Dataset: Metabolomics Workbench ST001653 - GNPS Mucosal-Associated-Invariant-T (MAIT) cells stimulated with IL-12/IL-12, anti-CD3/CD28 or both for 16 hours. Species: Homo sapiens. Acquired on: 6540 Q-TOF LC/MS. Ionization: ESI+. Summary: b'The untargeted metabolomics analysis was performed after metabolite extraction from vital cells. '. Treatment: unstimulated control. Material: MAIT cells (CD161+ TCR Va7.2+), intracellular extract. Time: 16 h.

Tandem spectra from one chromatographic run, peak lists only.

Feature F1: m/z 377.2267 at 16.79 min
strong (>30%): 377.228 102.090 347.213 215.136 241.104
medium (5-30%): 291.932 269.119 303.155 106.950 278.071

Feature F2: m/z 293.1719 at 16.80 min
strong (>30%): 90.977 160.130 224.089
medium (5-30%): 101.060 209.069 233.011 191.106 221.856 258.878 261.144

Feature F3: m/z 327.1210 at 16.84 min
strong (>30%): 155.142 142.128 239.130 74.094 170.925 129.985 264.263 237.218 80.947 191.067

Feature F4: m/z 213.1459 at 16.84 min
strong (>30%): 127.921 198.120 72.080 152.140 83.016
medium (5-30%): 167.036 152.994 202.114 165.057 127.959

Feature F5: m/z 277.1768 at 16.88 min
strong (>30%): 277.173 69.068 88.075 208.928 102.053 249.105
medium (5-30%): 151.033 217.118 80.946
weak (<5%): 208.990

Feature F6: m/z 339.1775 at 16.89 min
strong (>30%): 90.975 267.856 283.081 140.008 223.126 170.038 83.009 236.141 142.936 267.119

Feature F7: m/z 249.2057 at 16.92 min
strong (>30%): 187.110 97.028 121.067 159.113 80.949 135.115
medium (5-30%): 121.101 169.172
weak (<5%): 187.187

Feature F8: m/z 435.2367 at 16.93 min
strong (>30%): 435.234 352.147 146.017
medium (5-30%): 311.024 123.042 225.071 382.154 242.118 332.253 387.090

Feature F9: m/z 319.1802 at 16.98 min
strong (>30%): 263.157 263.059 255.133 195.100 234.085
medium (5-30%): 257.262 149.023 194.088 263.210 195.189

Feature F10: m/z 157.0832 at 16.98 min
strong (>30%): 102.090 98.974 72.986 88.013 77.039 96.962 121.099
medium (5-30%): 68.977 97.963 73.030

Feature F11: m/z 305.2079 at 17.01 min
strong (>30%): 305.207
medium (5-30%): 206.117 160.907 90.975 111.044 125.099 175.074 191.925
weak (<5%): 221.016 202.888

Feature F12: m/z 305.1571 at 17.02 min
strong (>30%): 305.157
medium (5-30%): 113.059 204.090 235.815 235.035 275.126 217.050 263.164 276.162
weak (<5%): 80.949

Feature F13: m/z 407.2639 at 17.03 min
strong (>30%): 359.219 207.114 288.158 333.177 293.133 225.871 251.125 367.142 378.230 344.799

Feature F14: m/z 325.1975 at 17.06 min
strong (>30%): 86.097 83.009 89.058 69.069 91.053 149.059 234.157 253.135 194.071 184.099

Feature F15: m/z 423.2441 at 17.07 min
strong (>30%): 90.976 195.098
medium (5-30%): 379.282 220.934 383.107 365.232 91.979 379.183 310.861 357.206

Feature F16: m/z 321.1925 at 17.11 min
strong (>30%): 283.115 263.159 250.169 112.084 146.868 233.065 207.063 181.067 164.930
medium (5-30%): 305.205

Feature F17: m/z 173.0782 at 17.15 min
strong (>30%): 146.083 147.093 69.069 90.976
medium (5-30%): 85.999 147.883 147.142
weak (<5%): 99.136 146.131 147.178

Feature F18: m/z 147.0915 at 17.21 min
strong (>30%): 147.089 64.927 132.071 131.059 105.953 145.074
medium (5-30%): 88.013 106.063 65.963 86.948

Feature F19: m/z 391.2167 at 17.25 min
strong (>30%): 267.012 99.042 359.214 90.974 363.210 97.989 297.080 362.225 82.943 360.214

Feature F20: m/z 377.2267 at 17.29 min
strong (>30%): 89.058 377.224 90.976 233.114 347.222 278.203 291.358 242.871 346.203 234.071

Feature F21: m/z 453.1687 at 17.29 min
strong (>30%): 453.172 237.108 211.094 220.105 171.995 164.082
medium (5-30%): 192.027 323.809 151.071 150.059

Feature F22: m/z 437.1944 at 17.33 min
strong (>30%): 437.194
medium (5-30%): 123.042 419.243 376.174 420.273 220.931 392.289
weak (<5%): 302.117 405.218 279.151

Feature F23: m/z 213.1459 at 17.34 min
strong (>30%): 84.959 140.916 181.984 147.013 81.068 81.949 169.133 152.981
medium (5-30%): 93.051 141.092

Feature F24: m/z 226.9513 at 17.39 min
strong (>30%): 90.976 98.985
medium (5-30%): 67.055 167.038 92.057 158.093 99.077 197.128 182.221 155.088

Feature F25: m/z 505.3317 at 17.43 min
strong (>30%): 505.334 173.062
medium (5-30%): 274.149 323.024 251.124 387.976 292.885 333.122 443.795 393.809

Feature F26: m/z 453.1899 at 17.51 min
strong (>30%): 453.188
weak (<5%): 303.117 207.100 263.161 80.946 407.200 421.243 169.045 359.158 271.893

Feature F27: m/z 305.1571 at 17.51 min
strong (>30%): 305.158
medium (5-30%): 289.139 137.096 290.207
weak (<5%): 296.217 145.062 98.894 131.021 207.093 95.084

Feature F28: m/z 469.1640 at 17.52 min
strong (>30%): 82.944 469.164 411.299 307.268 177.114 411.734 317.906 237.109 227.119 293.132

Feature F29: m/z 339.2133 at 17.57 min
strong (>30%): 307.185 85.101 184.205 225.139 339.213 127.109 241.230 180.854 69.044 71.049

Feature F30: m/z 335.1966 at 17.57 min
strong (>30%): 305.209 179.101 303.140 304.189 203.103 215.035 303.187 210.220 122.105 307.190

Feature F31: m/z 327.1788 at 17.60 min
strong (>30%): 327.177 98.982 84.961
medium (5-30%): 83.087 237.057 227.218 123.890 88.994 164.875 135.004

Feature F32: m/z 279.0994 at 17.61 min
strong (>30%): 95.084 80.950 85.027 90.974 109.098 165.089 250.945 82.943
medium (5-30%): 150.133 209.897

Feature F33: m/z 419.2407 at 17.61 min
strong (>30%): 419.241
weak (<5%): 90.977 257.928 267.058 391.210 286.100 160.064 404.270 80.946 417.480

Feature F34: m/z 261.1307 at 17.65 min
strong (>30%): 261.131
medium (5-30%): 222.856 82.946 81.070 62.981 175.106
weak (<5%): 241.138 144.060 80.946 173.907

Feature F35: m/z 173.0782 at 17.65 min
strong (>30%): 146.083 101.940 104.049 100.930 96.960
medium (5-30%): 93.068 98.980
weak (<5%): 146.137 100.970 101.972

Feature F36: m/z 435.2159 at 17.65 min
strong (>30%): 435.212 302.854 90.977 305.169 365.226 240.267 403.241 405.261 337.159 302.210

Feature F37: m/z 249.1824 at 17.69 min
strong (>30%): 201.128 189.086 180.918 136.060 158.898 175.048 60.045
medium (5-30%): 159.030 149.023 193.082

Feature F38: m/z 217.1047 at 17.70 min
strong (>30%): 111.046 217.103 84.959 156.951 90.977 115.007 187.911
medium (5-30%): 151.090 136.070
weak (<5%): 115.042

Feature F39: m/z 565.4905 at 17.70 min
strong (>30%): 294.239 565.490
medium (5-30%): 226.951 89.060 158.964 188.028 194.089 446.834 361.884 295.234

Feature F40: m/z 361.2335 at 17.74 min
strong (>30%): 361.237 294.238 307.273 90.976 237.135
medium (5-30%): 158.963 67.053 123.042 227.984 300.289

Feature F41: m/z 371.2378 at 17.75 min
strong (>30%): 60.080 340.217 82.072 215.087 71.047 116.052 257.963 285.070 307.186 197.061

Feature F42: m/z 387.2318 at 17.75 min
strong (>30%): 387.236 98.919 254.246 140.032 62.979 344.230 64.978 234.899
medium (5-30%): 256.868 188.059

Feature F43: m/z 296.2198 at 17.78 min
strong (>30%): 296.222 133.064 197.079 80.994
medium (5-30%): 82.979 194.128 211.056 185.010 91.979 80.948

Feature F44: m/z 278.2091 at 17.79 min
strong (>30%): 197.082 72.080 176.152 278.207 188.906 222.120 173.020
medium (5-30%): 247.171 222.277 103.874

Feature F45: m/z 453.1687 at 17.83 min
strong (>30%): 453.168
weak (<5%): 368.122 244.901 304.824 275.871 235.132 319.071 274.099 113.017 422.285

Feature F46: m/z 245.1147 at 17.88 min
strong (>30%): 106.084 135.079 126.096 130.891 214.000
medium (5-30%): 163.901 135.105 131.095 106.131 105.105

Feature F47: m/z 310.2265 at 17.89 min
strong (>30%): 239.235 268.264
medium (5-30%): 121.098 93.068 71.084 87.043 278.206 95.084 85.997 263.090

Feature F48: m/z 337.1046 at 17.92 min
strong (>30%): 138.047 155.141 137.057 186.221 156.141 337.103
medium (5-30%): 302.174 292.158 320.194 62.978

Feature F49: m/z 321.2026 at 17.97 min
strong (>30%): 321.203
medium (5-30%): 184.889 184.975 89.059 179.068 123.039 285.142 249.147 211.918 93.986

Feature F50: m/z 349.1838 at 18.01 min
strong (>30%): 349.183
medium (5-30%): 203.179 220.145 317.141 93.067 318.175 144.929 237.964
weak (<5%): 306.112 165.086

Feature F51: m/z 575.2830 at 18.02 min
strong (>30%): 575.283
medium (5-30%): 226.951 86.097 438.865 380.867 507.257
weak (<5%): 449.979 469.505 437.195 334.137

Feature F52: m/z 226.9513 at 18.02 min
strong (>30%): 90.976
medium (5-30%): 101.059 107.084 109.099 87.019 95.086 185.110 67.053 91.976 81.000

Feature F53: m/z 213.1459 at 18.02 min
strong (>30%): 84.958 213.143 111.079 71.085 165.993 123.010
medium (5-30%): 173.944 209.886 199.057

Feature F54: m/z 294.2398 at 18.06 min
strong (>30%): 294.242 238.111
medium (5-30%): 90.977 179.108 162.137 265.072 80.947 123.043 266.999 158.936

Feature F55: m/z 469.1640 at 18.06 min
strong (>30%): 274.936 171.139 299.113 311.839 134.019 158.964 366.803 393.219 353.814 379.187

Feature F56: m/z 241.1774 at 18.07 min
strong (>30%): 212.127 197.890 109.028 142.156 103.093
weak (<5%): 87.936

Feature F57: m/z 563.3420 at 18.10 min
strong (>30%): 563.340
medium (5-30%): 548.553 522.306 90.976 450.822 226.951 534.082 489.280 359.220 447.231

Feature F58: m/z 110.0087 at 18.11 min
strong (>30%): 63.485 68.982
medium (5-30%): 76.375
weak (<5%): 69.008 79.095

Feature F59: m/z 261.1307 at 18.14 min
strong (>30%): 261.131
medium (5-30%): 89.056 157.872 71.084 64.977 164.109 80.048 133.983 84.960
weak (<5%): 227.169

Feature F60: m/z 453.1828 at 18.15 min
strong (>30%): 453.186
medium (5-30%): 316.868 123.942 226.217 347.248
weak (<5%): 435.172 277.172 336.662 436.238 399.133
